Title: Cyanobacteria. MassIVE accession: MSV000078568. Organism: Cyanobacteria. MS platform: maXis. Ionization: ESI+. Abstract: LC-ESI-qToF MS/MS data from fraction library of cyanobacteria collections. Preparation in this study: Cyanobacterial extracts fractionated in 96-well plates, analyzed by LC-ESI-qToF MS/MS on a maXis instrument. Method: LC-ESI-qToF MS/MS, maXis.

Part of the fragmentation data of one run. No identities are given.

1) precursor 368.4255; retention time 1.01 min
dominant (above 50% of base peak):
368.4234
major (15-50%):
147.1165, 324.3253, 366.1426
minor (4-15%):
101.0601, 113.0573, 119.0702, 131.0675, 135.1317, 148.1192, 158.1089, 161.1287, 162.1332, 179.0661, 197.0591, 197.1918, 199.1052, 211.1527, 215.1829, 245.1524, 285.2913, 299.1954, 300.1980, 301.2107, 325.3269, 335.2479, 353.2478, 355.0769, 365.2581, 366.2285, 366.2670

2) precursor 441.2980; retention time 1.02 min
dominant (above 50% of base peak):
441.2990
minor (4-15%):
181.0476, 215.2121, 226.2161, 236.1347, 255.2318, 269.0934, 329.1070, 371.1562, 399.2442, 421.3068, 438.2969, 438.4719, 439.2253, 439.3376

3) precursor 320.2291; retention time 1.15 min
dominant (above 50% of base peak):
162.9740, 240.9879
major (15-50%):
164.9685, 180.9835
minor (4-15%):
102.9031, 134.9653, 138.9995, 147.1135, 163.9760, 166.9682, 189.9679, 222.9654, 236.8787, 241.9905, 242.9824, 243.9669, 249.1858, 262.0493, 273.1801, 301.2198, 320.2321

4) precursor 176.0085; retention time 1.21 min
dominant (above 50% of base peak):
106.9986, 116.0068, 137.0013
major (15-50%):
97.9936, 101.0026, 138.0002, 146.0064
minor (4-15%):
59.0293, 86.0791, 90.9792, 98.9900, 102.9333, 105.9802, 107.9955, 116.9777, 117.0040, 124.0265, 128.8963, 131.9990, 132.9703, 136.8328, 136.9376, 137.0913, 138.9548, 142.9027, 145.0207, 145.9640, 147.0082, 148.0078, 156.9603, 158.0023

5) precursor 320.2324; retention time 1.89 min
dominant (above 50% of base peak):
162.9738
major (15-50%):
240.9871
minor (4-15%):
163.9758, 164.9789, 166.9641, 180.9888, 188.9872, 193.1632, 197.9697, 203.9962, 214.9583, 241.9891, 242.9825, 244.9937, 263.0296, 265.9361, 271.9053, 318.2052

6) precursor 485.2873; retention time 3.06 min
dominant (above 50% of base peak):
143.0694, 241.1184, 288.9234, 331.9295, 347.8933, 413.2677, 413.7838, 470.2738
major (15-50%):
114.0619, 117.0893, 156.0910, 160.1174, 199.1447, 239.9886, 304.1942, 319.2320, 333.1344, 337.2573, 338.2576, 345.0039, 363.6854, 394.2634, 395.1689, 395.2606, 407.2192, 426.0591, 431.3063, 438.9058, 441.2981, 449.2142, 450.9030, 452.2903, 466.3181, 468.3275, 469.1418, 482.9719

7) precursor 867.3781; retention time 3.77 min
dominant (above 50% of base peak):
453.1655
major (15-50%):
454.1693
minor (4-15%):
229.8462, 284.9111, 292.8023, 437.1920, 443.1511, 455.1702, 456.1811, 466.7599, 492.9502, 532.9188, 551.8240, 633.3566, 707.0473, 708.7258, 712.2535, 736.2043, 765.6642, 769.1761, 792.1522

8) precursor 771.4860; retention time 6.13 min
dominant (above 50% of base peak):
771.4836
minor (4-15%):
135.0553, 136.0633, 140.0690, 158.9608, 226.9475, 288.3280, 363.9013, 439.0512, 441.3018, 471.0572, 588.3139, 616.7637, 639.8350, 642.7077, 658.8065, 678.1899, 701.4129, 704.0455, 767.5497

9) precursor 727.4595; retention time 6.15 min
dominant (above 50% of base peak):
727.4608
minor (4-15%):
116.9730, 226.9531, 270.9771, 284.9620, 329.0998, 336.2581, 350.2021, 419.1731, 482.8622, 673.3166, 723.5096
trace (below 4%):
213.1180, 230.1182, 231.9392, 251.1435, 259.0871, 308.1883, 319.1535, 324.9035, 333.9737, 402.8171, 423.8474, 460.2821, 462.3296, 536.0253, 537.6116, 583.2010, 585.3442, 622.3071, 637.7880, 643.7174, 656.8211, 661.9008, 681.3346, 724.5082

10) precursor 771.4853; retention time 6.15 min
dominant (above 50% of base peak):
771.4860
minor (4-15%):
134.9975, 226.9651, 438.2260, 449.3193, 492.1648, 497.0157, 508.7668, 591.7465, 634.8561, 689.8860, 708.7693, 732.0146, 751.4850

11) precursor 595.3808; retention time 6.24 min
dominant (above 50% of base peak):
595.3793
minor (4-15%):
184.0700, 200.0977, 215.0923, 226.9480, 271.1606, 288.9197, 303.1339, 311.1160, 316.9741, 332.1721, 363.0742, 367.9559, 394.9430, 406.8935, 419.9026, 462.8603, 503.9121, 551.3246, 576.1309, 592.4291
trace (below 4%):
497.1709, 509.2672

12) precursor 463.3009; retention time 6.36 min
dominant (above 50% of base peak):
463.3020
minor (4-15%):
127.0345, 128.1425, 144.9320, 156.0809, 157.0795, 162.9476, 188.0711, 200.9460, 213.1150, 214.1127, 217.0758, 221.8817, 230.2238, 235.1326, 242.2846, 246.9724, 273.1370, 275.1570, 288.9401, 304.3639, 305.1630, 319.1996, 322.8654, 332.4043, 337.1161, 377.2031, 410.7526, 420.1836, 424.1506, 425.4755, 430.2550, 434.1981, 441.2391, 461.3122, 461.4013

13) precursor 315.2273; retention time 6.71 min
dominant (above 50% of base peak):
315.2271
minor (4-15%):
107.0504, 118.8380, 144.9848, 179.9648, 219.9680, 225.1250, 230.8948, 232.0212, 235.1175, 236.1624, 239.0030, 245.0061, 263.2135, 267.1252, 268.1573, 273.2951, 275.1143, 287.9465, 313.2158

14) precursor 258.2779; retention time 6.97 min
dominant (above 50% of base peak):
258.2781
minor (4-15%):
133.0645, 140.9160, 149.1335, 171.9555, 173.9683, 179.9621, 182.9566, 184.9839, 188.9890, 207.1749, 209.0756, 219.0513, 237.0869, 247.1258, 251.7874, 256.1662, 256.2664, 256.2934

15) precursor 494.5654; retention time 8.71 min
dominant (above 50% of base peak):
494.5648
minor (4-15%):
90.9715, 220.9308, 226.9528, 254.1578, 270.3153, 271.3241, 288.9209, 308.3067, 310.8349, 354.2654, 356.9225, 361.8423, 376.1937, 382.9636, 424.8677, 428.2340, 465.3336, 492.1199

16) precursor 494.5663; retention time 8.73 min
dominant (above 50% of base peak):
494.5645
minor (4-15%):
202.9339, 243.2859, 288.9175, 330.9323, 356.9036, 385.1867, 415.3266, 427.3119, 464.2822, 479.3298, 492.3052, 492.3759, 492.7778

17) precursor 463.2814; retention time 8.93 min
dominant (above 50% of base peak):
241.8944, 294.9350, 329.1827, 330.9110, 353.2701, 388.0439, 397.2363, 461.3586

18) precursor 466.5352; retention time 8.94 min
dominant (above 50% of base peak):
466.5344
minor (4-15%):
156.1004, 223.0597, 226.9435, 243.2826, 264.9171, 288.9157, 351.8568, 451.4764, 463.0733, 463.2911, 463.7799, 464.1832, 464.3333
trace (below 4%):
271.3107, 386.8052, 425.4253

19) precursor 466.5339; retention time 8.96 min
dominant (above 50% of base peak):
466.5338
minor (4-15%):
221.1173, 368.9947, 398.7937, 463.3095, 464.0767, 464.9045
trace (below 4%):
175.9107, 201.0502, 216.2495, 226.9558, 242.2813, 242.9416, 270.3187, 314.8408, 330.9107, 331.9252, 380.0716, 420.2449, 430.9095, 431.7917, 463.7821, 464.1281, 464.2825

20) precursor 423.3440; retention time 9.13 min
dominant (above 50% of base peak):
423.3441
major (15-50%):
288.9152
minor (4-15%):
125.1103, 156.0906, 218.9209, 220.9404, 221.9377, 290.9187, 295.1910, 337.1194, 361.2481, 375.8424, 383.4506, 390.9697, 397.2953, 401.7945, 404.2917, 406.3311, 420.2447, 421.2240

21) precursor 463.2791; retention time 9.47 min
dominant (above 50% of base peak):
138.1441, 170.8895, 214.1533, 214.9521, 226.9499, 227.1988, 227.9313, 242.2852, 286.2903, 365.2006, 375.6652, 391.1863, 393.2064, 424.9791, 425.4506, 428.8110

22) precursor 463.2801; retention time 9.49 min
dominant (above 50% of base peak):
158.9611, 219.1012, 226.9528, 242.9359, 243.9434, 249.9058, 256.9487, 256.9710, 258.9016, 295.1302, 314.8345, 348.2685, 349.1009, 372.8631, 393.2091, 396.1151, 408.2030, 409.2210, 422.3292, 436.1002, 457.5072, 461.2652, 461.3678

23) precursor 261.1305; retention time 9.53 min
dominant (above 50% of base peak):
261.1300
minor (4-15%):
128.8918, 259.0230, 259.1062, 259.1479, 259.2152, 259.2843

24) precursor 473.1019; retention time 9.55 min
dominant (above 50% of base peak):
471.1086, 473.1013
major (15-50%):
172.1152
minor (4-15%):
116.0555, 118.0557, 128.1451, 132.9974, 133.9797, 173.1136, 174.1074, 199.0884, 200.9461, 203.1896, 256.1483, 257.1016, 268.0237, 269.0358, 270.0181, 284.9318, 288.0444, 292.1935, 302.1564, 313.2154, 334.8181, 336.8387, 336.9264, 356.0626, 359.2148, 366.9032, 407.8297, 434.8622, 442.8880, 460.2182, 469.2585, 470.9625, 471.3326

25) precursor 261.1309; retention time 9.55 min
dominant (above 50% of base peak):
261.1317
minor (4-15%):
259.1476

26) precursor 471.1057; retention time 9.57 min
dominant (above 50% of base peak):
471.1056
major (15-50%):
116.0525, 172.1154, 468.5342
minor (4-15%):
71.9277, 117.0484, 128.9439, 173.1231, 174.1154, 176.0245, 200.9574, 226.9495, 254.8505, 257.8713, 268.0267, 268.1768, 269.0249, 270.9805, 284.1798, 286.0550, 336.9218, 375.3341, 377.1484, 395.1569, 397.1573, 427.8602, 445.2703, 467.5392, 469.2740, 469.5492

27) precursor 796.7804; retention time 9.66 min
dominant (above 50% of base peak):
624.5135
major (15-50%):
226.9476, 625.5284, 660.7913
minor (4-15%):
133.1009, 158.0135, 184.0697, 253.0643, 278.8997, 283.2540, 288.9247, 320.8476, 371.1500, 380.2809, 387.1657, 388.8502, 399.2692, 467.7665, 477.3798, 514.8938, 542.9583, 594.8479, 626.5346, 661.3929, 779.2211, 781.7231, 782.5358, 793.5471

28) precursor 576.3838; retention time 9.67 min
dominant (above 50% of base peak):
576.3851
major (15-50%):
573.3901, 573.9018, 574.4086
minor (4-15%):
129.9853, 133.0849, 151.0986, 207.0973, 211.1293, 226.9597, 241.1272, 261.1089, 297.3047, 336.2577, 345.2029, 357.2085, 358.7712, 371.1594, 377.1324, 396.3004, 402.3015, 435.1646, 443.9226, 496.3233, 507.1359, 507.2953, 512.3188, 540.3455, 540.7673, 541.3418, 547.3824, 565.3803, 565.8867, 574.3453

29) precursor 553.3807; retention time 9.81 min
dominant (above 50% of base peak):
553.3764
major (15-50%):
551.3539
minor (4-15%):
133.0852, 187.9598, 254.1362, 284.2940, 293.9722, 296.1978, 313.2966, 344.2133, 373.2050, 420.8952, 430.9492, 468.8013, 481.2458, 484.2717, 491.1634, 518.9857, 529.5027, 537.9996, 543.3724, 551.5908

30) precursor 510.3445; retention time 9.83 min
dominant (above 50% of base peak):
508.5813, 510.3434
minor (4-15%):
226.9438, 239.9295, 254.1451, 294.9415, 306.8826, 323.1046, 373.2042, 384.1953, 397.2169, 404.8001, 443.8679, 454.4461, 464.5096, 465.1104, 471.7972, 486.4103, 499.3540, 499.8587, 503.3577, 507.2454, 507.3317, 507.8109, 508.2753, 508.3185, 508.8154
trace (below 4%):
413.2620
